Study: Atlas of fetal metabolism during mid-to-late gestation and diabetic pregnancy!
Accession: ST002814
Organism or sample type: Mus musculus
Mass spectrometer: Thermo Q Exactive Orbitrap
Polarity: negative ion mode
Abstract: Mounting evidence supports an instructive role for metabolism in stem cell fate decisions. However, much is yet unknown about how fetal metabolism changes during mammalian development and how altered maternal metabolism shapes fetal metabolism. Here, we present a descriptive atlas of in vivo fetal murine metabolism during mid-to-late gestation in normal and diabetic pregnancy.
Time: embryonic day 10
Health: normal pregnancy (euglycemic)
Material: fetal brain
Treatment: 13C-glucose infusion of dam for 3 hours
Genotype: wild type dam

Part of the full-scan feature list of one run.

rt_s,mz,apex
1317,182.9299,2.8e4
1317,176.9404,2.8e4
1317,258.8903,1.1e4
1317,268.9190,1.0e4
1317,320.8897,9.1e3
1321,254.9178,9.7e4
1321,134.9838,7.6e4
1321,168.9595,4.0e4
1321,192.9743,2.4e4
1321,292.9150,1.2e4
1324,120.9706,1.6e5
1324,152.9253,1.1e4
1328,251.9458,1.7e4
1328,184.9508,1.5e4
1328,192.9180,1.4e4
1331,250.9464,1.5e5
1331,154.9581,4.4e4
1331,288.0690,2.3e4
1331,354.0404,1.2e4
1335,258.9467,1.9e4
1335,184.9889,1.2e4
1338,176.9343,6.0e4
1338,194.9630,2.0e4
1338,208.9523,1.3e4
1342,252.9421,2.0e4
1342,284.0473,1.2e4
1342,312.9098,1.1e4
1342,266.0368,9.8e3
1345,212.9489,1.9e4
1348,158.9744,2.5e4
1348,234.9313,2.0e4
1348,198.9161,1.3e4
1348,198.9481,1.2e4
1348,101.0340,1.0e4
1348,330.0076,9.7e3
1352,140.9639,1.3e5
1352,134.9594,4.4e4
1352,132.9826,2.3e4
1352,256.8894,1.8e4
1352,190.9173,1.4e4
1352,179.0547,9.7e3
1352,83.9925,9.1e3
1355,90.9697,2.1e5
1355,114.9499,4.6e4
1355,268.0699,3.6e4
1355,148.9602,3.5e4
1355,172.9750,2.1e4
1355,238.9473,1.6e4
1355,123.9447,1.6e4
1359,156.9414,1.7e5
1359,222.9137,1.0e5
1359,180.9565,1.0e5
1359,74.9922,7.2e4
1359,246.9286,6.8e4
1359,83.0235,3.6e4
1359,280.9043,3.3e4
1359,136.0499,3.3e4
1359,125.0339,3.1e4
1359,134.0342,2.3e4
1359,122.0342,2.2e4
1359,188.9529,2.1e4
1359,214.9323,2.1e4
1359,142.9614,2.0e4
1359,290.0157,1.8e4
1359,108.0186,1.5e4
1359,110.0343,1.5e4
1359,306.8959,1.4e4
1359,140.0448,1.2e4
1359,152.0448,1.2e4
1359,240.0210,1.1e4
1359,120.9948,1.0e4
1359,175.0606,9.4e3
1359,334.0413,9.3e3
1359,152.9695,9.1e3
1362,106.0394,7.9e4
1362,109.0390,6.3e4
1362,262.9063,2.8e4
1362,148.0499,2.3e4
1362,132.0550,2.2e4
1362,305.9927,1.9e4
1362,107.0234,1.8e4
1362,166.0601,1.6e4
1362,288.8853,1.4e4
1362,124.0499,1.4e4
1362,82.0282,1.4e4
1362,107.0346,1.3e4
1362,139.0496,1.2e4
1362,150.0655,1.2e4
1362,126.0292,1.1e4
1362,371.9637,1.0e4
1362,112.9343,1.0e4
1362,91.0289,1.0e4
1362,120.0550,1.0e4
1362,138.0292,9.6e3
1362,440.0047,9.4e3
1366,377.9810,2.9e4
1366,312.9130,1.4e4
1366,87.0184,1.2e4
1366,129.0652,1.0e4
1369,182.9558,5.7e4
1369,376.8586,2.3e4
1369,311.2940,2.1e4
1369,336.8663,2.0e4
1369,286.0119,1.5e4
1369,547.9523,1.0e4
1369,97.0278,8.8e3
1373,116.9268,2.6e5
1373,170.9952,2.3e5
1373,311.1672,2.2e5
1373,325.1826,2.1e5
1373,194.9042,1.5e5
1373,328.9233,1.1e5
1373,339.1980,6.7e4
1373,406.9003,6.5e4
1373,314.8845,5.7e4
1373,354.8767,4.1e4
1373,332.8947,2.6e4
1373,195.9043,2.3e4
1373,174.9530,2.2e4
1373,414.8430,1.7e4
1373,167.0520,1.6e4
1373,114.9324,1.4e4
1373,447.9938,1.4e4
1373,234.1486,1.4e4
1373,276.1953,1.4e4
1373,253.1433,1.2e4
1373,444.1963,1.1e4
1373,281.1591,9.6e3
1373,315.8836,8.8e3
1376,490.8714,1.1e5
1376,492.8687,9.1e4
1376,297.1515,8.5e4
1376,235.1200,6.5e4
1376,488.8745,6.1e4
1376,183.0289,5.1e4
1376,292.1905,4.0e4
1376,494.8656,4.0e4
1376,154.9455,3.9e4
1376,143.9138,3.7e4
1376,318.9030,3.0e4
1376,117.9269,2.9e4
1376,316.9057,2.4e4
1376,221.1532,2.3e4
1376,308.0560,2.2e4
1376,207.0105,2.1e4
1376,392.8614,1.9e4
1376,148.9507,1.7e4
1376,272.8819,1.6e4
1376,428.8711,1.5e4
1376,118.0073,1.2e4
1376,525.9706,1.2e4
1376,110.9984,1.2e4
1379,189.1300,7.2e4
1379,312.0096,6.4e4
1379,226.1796,3.5e4
1379,173.9559,3.2e4
1379,160.0750,2.3e4
1379,133.0641,2.3e4
1379,134.9713,1.9e4
1379,236.1643,1.8e4
1379,430.8695,1.7e4
1379,361.2581,1.7e4
1379,336.3255,1.7e4
1379,248.1642,1.5e4
1379,195.1012,1.5e4
1379,194.9385,1.4e4
1379,355.9992,1.2e4
1379,133.0853,9.5e3
1382,235.1801,1.1e5
1382,182.8982,4.5e4
1382,248.9719,3.4e4
1382,232.9233,3.2e4
1382,247.1803,3.2e4
1382,123.9004,3.1e4
1382,105.9342,2.4e4
1382,158.9099,2.0e4
1382,278.1861,1.9e4
1382,160.9098,1.9e4
1382,329.2866,1.7e4
1382,182.9416,1.6e4
1382,393.9546,1.4e4
1382,176.8418,1.3e4
1382,208.9332,1.3e4
1382,257.2384,1.2e4
1386,233.1896,3.1e4
1386,163.1110,3.0e4
1386,167.1173,2.8e4
1386,235.9521,2.6e4
1386,116.9327,2.6e4
1389,184.9860,1.8e4
1389,183.0798,1.2e4
1389,94.9688,1.2e4
1392,120.0437,2.7e4
1392,224.9289,2.5e4
1392,136.0387,9.9e3
1396,182.9556,6.9e4
1396,182.9300,3.6e4
1396,146.9644,1.2e4
1399,182.9353,6.3e4
1399,182.9915,4.5e4
